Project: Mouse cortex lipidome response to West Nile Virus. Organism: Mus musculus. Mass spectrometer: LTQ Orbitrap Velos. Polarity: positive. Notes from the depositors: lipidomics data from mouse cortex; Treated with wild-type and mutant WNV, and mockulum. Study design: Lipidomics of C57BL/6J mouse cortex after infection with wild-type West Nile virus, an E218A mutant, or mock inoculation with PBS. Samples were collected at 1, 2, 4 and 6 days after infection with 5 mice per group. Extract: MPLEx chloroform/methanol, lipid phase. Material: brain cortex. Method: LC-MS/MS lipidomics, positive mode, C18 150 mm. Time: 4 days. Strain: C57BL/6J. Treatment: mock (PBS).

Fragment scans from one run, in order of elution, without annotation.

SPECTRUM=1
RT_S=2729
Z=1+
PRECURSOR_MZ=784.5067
peak_mz,int [%]
184.1708,33.41
427.4099,15.15
553.4370,22.03
604.5025,8.52
643.5964,100.00
661.6969,10.58
686.6000,4.85
696.2894,14.61
704.5730,54.51
724.6736,9.44
726.1993,24.20
741.6090,31.12
748.6061,12.67
766.5596,30.88

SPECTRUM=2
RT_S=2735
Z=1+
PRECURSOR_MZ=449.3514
peak_mz,int [%]
140.0184,2.10
141.0940,75.98
142.1225,53.91
143.1624,15.43
149.0575,2.19
161.0432,2.65
287.1337,5.16
289.0977,48.34
290.1786,96.39
291.1975,100.00
307.2781,4.60
308.2380,10.71
309.2480,15.93
377.3546,3.94
431.5133,4.89

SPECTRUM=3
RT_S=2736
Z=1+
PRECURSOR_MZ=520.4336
peak_mz,int [%]
109.0908,18.30
116.9520,4.02
189.0773,6.71
285.3090,18.08
312.2385,5.84
314.2345,9.81
348.3914,19.59
351.1929,23.09
405.3209,6.27
457.4571,38.89
474.4974,9.14
475.2722,10.07
478.3411,9.92
502.3742,25.05
503.5403,100.00

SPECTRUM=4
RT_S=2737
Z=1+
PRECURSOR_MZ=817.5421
peak_mz,int [%]
179.1718,5.75
183.9047,3.85
219.0479,77.29
230.2041,3.18
233.1628,3.94
520.2877,4.43
526.8140,4.88
527.4702,2.57
576.3959,6.65
578.7628,3.71
598.4579,2.74
599.5719,3.17
600.5640,2.92
632.3842,8.76
687.9934,5.62
688.6050,42.92
743.9358,11.10
744.5667,100.00
758.5840,3.08
761.3258,5.37
799.4432,14.62

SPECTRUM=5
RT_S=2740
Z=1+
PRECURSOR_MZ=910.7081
peak_mz,int [%]
215.1364,3.78
282.9375,23.08
284.0164,11.48
285.0309,15.77
286.1429,2.88
341.2183,3.70
357.1708,3.26
626.5619,5.36
628.5392,13.02
647.6545,11.22
648.5278,53.12
649.6011,52.39
650.5380,100.00
651.5441,11.30
652.8096,3.76
653.4565,2.68
667.5082,3.59
668.6261,12.65
671.6490,2.14
725.6171,94.09
726.5159,2.06
788.5388,2.33
812.5508,2.25
892.4806,8.93
893.5995,2.85
902.1488,3.71

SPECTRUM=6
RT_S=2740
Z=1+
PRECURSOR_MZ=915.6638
peak_mz,int [%]
262.1197,5.87
265.0815,7.06
265.9167,39.80
267.1653,14.24
469.4396,53.26
529.5307,38.78
556.5142,36.31
601.2283,28.92
605.1806,10.27
633.0565,9.32
659.6910,8.29
673.6875,42.13
727.2085,9.16
730.5182,46.21
737.2836,44.37
755.0800,24.39
771.6686,28.11
844.5273,32.44
855.7804,15.04
898.0532,100.00
898.7141,35.22

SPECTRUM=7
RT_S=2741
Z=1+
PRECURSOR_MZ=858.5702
peak_mz,int [%]
109.0183,3.34
111.0695,3.38
120.9657,22.67
153.9887,3.92
184.0730,20.01
207.9974,100.00
209.0020,7.70
378.8573,3.62
508.0813,3.85
539.8711,3.51
598.3099,3.48
651.5264,11.74
672.4956,6.96
673.5097,29.79
685.8429,3.64
775.2870,10.86
799.5020,3.32
802.9638,4.06
820.6933,3.74
841.3185,9.74

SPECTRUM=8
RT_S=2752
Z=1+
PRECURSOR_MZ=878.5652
peak_mz,int [%]
184.0507,100.00
383.2897,2.55
509.5123,4.68
550.5159,7.82
575.4039,2.20
645.7227,3.15
689.6119,2.59
693.7227,3.80
791.5042,41.55
795.8195,3.33
807.0394,6.00
860.9603,5.04

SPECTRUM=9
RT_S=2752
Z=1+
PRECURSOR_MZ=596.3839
peak_mz,int [%]
383.1395,13.20
439.2025,100.00
495.2645,48.49
551.3274,7.43

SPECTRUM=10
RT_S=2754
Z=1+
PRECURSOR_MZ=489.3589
peak_mz,int [%]
170.0618,2.86
206.0612,5.79
208.1047,8.96
294.2268,3.50
350.3257,36.28
351.3499,8.40
388.3700,8.94
406.3774,21.89
407.3334,9.47
471.3423,71.14
472.3456,100.00
473.4589,27.73
474.1895,2.28

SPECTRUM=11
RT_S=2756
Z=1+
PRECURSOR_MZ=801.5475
peak_mz,int [%]
203.1788,16.34
260.2438,11.97
297.7274,7.95
435.5246,12.44
441.2336,12.88
455.3036,11.48
486.1940,5.23
523.3993,11.27
571.1453,27.19
607.6373,7.31
634.6205,20.10
652.4084,10.24
653.7175,11.76
655.4944,100.00
660.6566,33.21
742.5044,44.25
743.5548,9.75
745.6003,10.86
753.5282,39.61
757.6079,30.14
759.2283,20.39
783.4823,49.19

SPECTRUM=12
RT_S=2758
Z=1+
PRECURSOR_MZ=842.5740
peak_mz,int [%]
379.2984,2.76
510.9685,10.00
670.5828,7.34
689.6035,6.84
696.8373,4.93
701.5699,3.23
718.6112,100.00
719.4513,2.12
812.3584,4.74
814.5553,4.30

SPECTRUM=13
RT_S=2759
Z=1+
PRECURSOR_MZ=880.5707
peak_mz,int [%]
183.9967,100.00
184.9895,31.62
186.0299,7.24
551.4982,2.09
552.5316,2.63
569.4232,3.31
570.4146,3.58
695.6774,9.28
708.5364,3.37
793.6099,15.03

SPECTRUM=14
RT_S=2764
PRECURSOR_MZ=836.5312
peak_mz,int [%]
219.1685,8.37
336.0495,22.97
341.2819,12.54
392.9745,26.99
398.1257,7.75
423.2782,16.17
555.4456,8.74
571.4025,16.07
650.4746,14.41
651.6359,100.00
720.5712,13.08
817.7643,45.27
818.7463,11.13

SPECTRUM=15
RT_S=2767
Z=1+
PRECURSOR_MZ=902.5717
peak_mz,int [%]
717.6007,6.65
718.5465,2.52
719.5682,10.23
726.5883,2.02
815.5198,4.41
842.5554,14.55
843.5480,100.00

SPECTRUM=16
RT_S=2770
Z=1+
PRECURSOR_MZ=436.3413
peak_mz,int [%]
93.9540,5.67
98.9840,100.00
106.8619,5.07
149.0229,24.40
150.0349,4.03
154.1229,12.10
171.1481,9.84
210.9477,8.51
212.9476,8.50
221.9849,4.62
251.0453,16.72
298.7476,4.53
324.2317,5.65
325.1211,4.85
367.7193,4.97
420.3446,4.57

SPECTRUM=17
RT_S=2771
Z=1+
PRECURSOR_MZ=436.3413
peak_mz,int [%]
123.0936,17.47
171.1624,12.58
172.1009,15.89
210.8708,27.00
274.2033,34.35
288.1715,13.64
321.1140,68.74
322.9000,100.00
324.2935,26.86
324.9703,33.72
325.9838,64.21
340.2170,12.18
391.3694,98.30
400.4636,17.64
418.1884,58.62
419.4005,58.22

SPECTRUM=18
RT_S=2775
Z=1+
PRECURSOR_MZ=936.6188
peak_mz,int [%]
217.0713,9.47
385.0148,15.31
447.4492,10.44
450.2525,11.96
459.5608,17.87
467.4452,11.09
513.2150,13.60
606.1172,11.32
608.2820,12.31
617.2812,11.28
628.5197,15.92
663.5547,13.39
685.2979,15.62
701.8425,40.41
733.6102,11.09
748.7505,14.43
753.7432,13.70
795.8506,13.03
804.7720,11.39
815.3792,10.04
816.4236,54.52
817.6063,11.39
819.6699,9.96
821.7368,20.14
845.6702,10.09
849.4857,29.47
857.6814,9.60
863.2087,17.34
877.5111,18.53
878.6470,100.00
890.8263,10.03
904.6852,10.08
908.1046,19.89
918.0490,16.85
918.8860,22.34
919.7170,15.02

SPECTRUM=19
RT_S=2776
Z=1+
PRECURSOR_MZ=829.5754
peak_mz,int [%]
91.0537,6.54
99.0814,5.06
135.1349,5.63
178.9711,30.88
179.0965,5.28
184.0729,62.40
219.1736,100.00
282.0357,5.26
287.2010,6.10
289.7270,5.59
296.0905,6.07
299.7249,5.80
350.7362,5.44
369.9114,7.23
384.2365,6.08
437.2007,7.24
572.0437,5.69
688.4977,6.40
742.4488,17.99
761.3855,5.84

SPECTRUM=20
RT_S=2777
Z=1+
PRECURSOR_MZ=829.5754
peak_mz,int [%]
231.0771,26.78
421.2568,47.50
548.2081,17.34
643.4813,7.14
644.6908,30.88
651.6107,44.39
673.3616,19.04
706.4839,57.85
742.4854,100.00
767.9509,55.54
769.6439,4.71
770.6805,17.89
771.9469,16.39
811.6016,14.88
812.5470,40.51
819.9545,70.66

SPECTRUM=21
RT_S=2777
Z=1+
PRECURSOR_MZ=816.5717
peak_mz,int [%]
95.0855,5.90
105.0699,2.06
109.1010,3.67
119.0854,4.43
133.1004,3.64
176.9914,2.07
184.0728,24.94
198.9737,100.00
199.9772,8.58
203.1788,7.28
216.9842,5.95
239.2371,3.40
269.2245,2.35
301.2153,2.15
313.2728,47.68
349.2102,3.14
361.2705,2.78
367.2841,3.43
537.2535,2.56
538.2634,3.87
559.2413,3.30
560.2436,4.37
599.5019,43.12
742.4378,2.41

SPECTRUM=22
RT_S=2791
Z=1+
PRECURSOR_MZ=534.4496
peak_mz,int [%]
123.0779,6.27
168.0538,3.83
196.9518,3.91
241.0554,7.36
252.2838,3.26
268.2384,4.12
287.2824,8.05
291.2168,4.48
295.3222,4.20
296.2113,3.70
314.3032,3.41
339.3465,8.25
348.3090,4.54
363.2771,6.82
385.1675,5.49
401.3737,3.25
420.8878,6.09
422.6887,6.27
447.4043,8.14
462.3124,4.24
471.3394,11.07
472.5390,3.66
474.3883,12.38
475.4424,3.94
476.3543,19.35
488.2902,5.95
489.5214,52.29
490.2858,5.29
499.4936,4.00
500.8892,3.66
502.3977,3.99
516.5983,50.98
517.5137,45.17
522.1168,3.24
526.2220,7.81
534.4450,100.00

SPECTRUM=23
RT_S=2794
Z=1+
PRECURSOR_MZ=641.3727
peak_mz,int [%]
204.1888,33.07
267.2415,99.33
319.3641,37.57
341.3878,80.59
354.1545,100.00
371.3014,45.72
395.1655,47.98
397.2005,53.50
404.0102,36.05
509.5356,73.25
535.6550,88.01
541.3105,75.27
563.2949,32.24
585.0594,50.20
597.0270,50.74
624.3783,92.18

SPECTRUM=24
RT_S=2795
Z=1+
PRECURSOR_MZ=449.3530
peak_mz,int [%]
120.0394,4.41
127.9447,4.41
140.8701,4.97
149.0231,100.00
150.0263,77.29
151.0278,19.24
203.2296,4.89
254.0250,5.98
255.0267,4.89
335.3849,5.31
384.9745,5.88
449.3593,17.55

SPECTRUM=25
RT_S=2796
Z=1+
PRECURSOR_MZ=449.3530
peak_mz,int [%]
99.0956,11.97
100.0968,8.81
141.1316,90.19
142.1486,31.47
143.1335,14.25
149.0455,3.98
149.9856,7.55
289.0698,45.83
290.1150,100.00
291.1927,97.66
291.9247,2.12
295.2724,4.03
306.3166,3.64
307.1816,5.62
308.1476,9.94
309.2812,20.14
313.3321,3.20
321.2427,3.55
335.2800,2.50
337.1547,2.53
361.3422,2.91
363.9961,2.32
373.3589,3.38
375.2342,5.42
377.4272,5.11
393.0839,2.67
403.2649,4.10
404.3604,6.00
413.4048,3.07
431.4762,24.28
432.2863,5.35
433.2631,5.98
440.4539,2.90

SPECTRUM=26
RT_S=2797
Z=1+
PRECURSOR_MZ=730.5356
peak_mz,int [%]
184.0476,100.00
338.3064,10.05
377.2585,8.10
392.3110,3.72
447.2954,14.63
475.2355,13.05
487.9426,10.35
505.6543,4.99
541.4866,24.58
547.5388,10.53
554.1904,14.62
567.6093,9.02
604.7204,25.74
623.6627,2.56
627.6655,12.92
632.2999,10.88
634.2236,7.90
670.5027,22.89
671.7173,11.58
711.8027,8.84
712.6703,39.27
725.4796,10.40

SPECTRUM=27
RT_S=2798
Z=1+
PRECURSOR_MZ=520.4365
peak_mz,int [%]
155.0815,2.64
271.2044,2.70
366.3579,3.45
381.0707,2.56
407.7787,2.13
419.3015,9.97
419.9404,2.33
457.4098,4.65
460.2541,2.51
462.3804,2.78
475.2495,100.00
475.9240,5.73
488.2121,6.70
502.3492,22.39
503.3506,45.70
504.1914,3.91

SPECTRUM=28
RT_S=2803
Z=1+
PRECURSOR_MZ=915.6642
peak_mz,int [%]
265.9768,3.37
286.9511,3.64
469.4296,100.00
470.5714,2.66
564.3069,2.80
587.1974,2.39
590.2479,3.93
611.1104,2.23
612.3862,4.81
627.5522,5.81
730.4957,2.79
753.7097,2.90
770.5240,4.89
795.6405,2.05
818.8165,4.43
828.5072,3.18
829.5048,12.19
830.5027,15.37
841.7076,2.64
855.6635,2.54
856.6326,4.04
857.5618,4.97
876.7389,2.56
884.9611,3.19
897.4917,8.86
898.7400,4.02

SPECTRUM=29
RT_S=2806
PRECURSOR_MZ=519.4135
peak_mz,int [%]
109.1213,4.38
151.1037,3.61
191.2470,2.90
195.0760,2.75
208.1107,5.25
234.1969,5.74
252.2981,3.16
253.2104,13.61
256.1021,3.32
268.2897,2.78
281.0349,4.74
297.3357,3.92
306.0942,3.73
312.3379,7.48
327.1296,7.64
333.3221,3.56
339.1422,4.37
352.2404,3.47
378.2473,5.58
393.2651,4.37
395.3117,2.97
405.3888,4.20
429.2081,4.20
430.7265,12.87
455.4156,10.60
459.5071,15.40
469.8427,2.97
474.3480,42.59
477.4528,12.20
483.4465,16.03
487.5162,2.85
500.7112,5.61
501.4257,100.00
502.4563,16.92
503.2450,6.65
510.9800,20.87

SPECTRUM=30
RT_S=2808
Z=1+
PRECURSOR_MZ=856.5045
peak_mz,int [%]
207.8925,9.36
649.5282,21.42
671.5242,100.00
689.5889,4.61
758.5920,12.39
769.4727,52.83
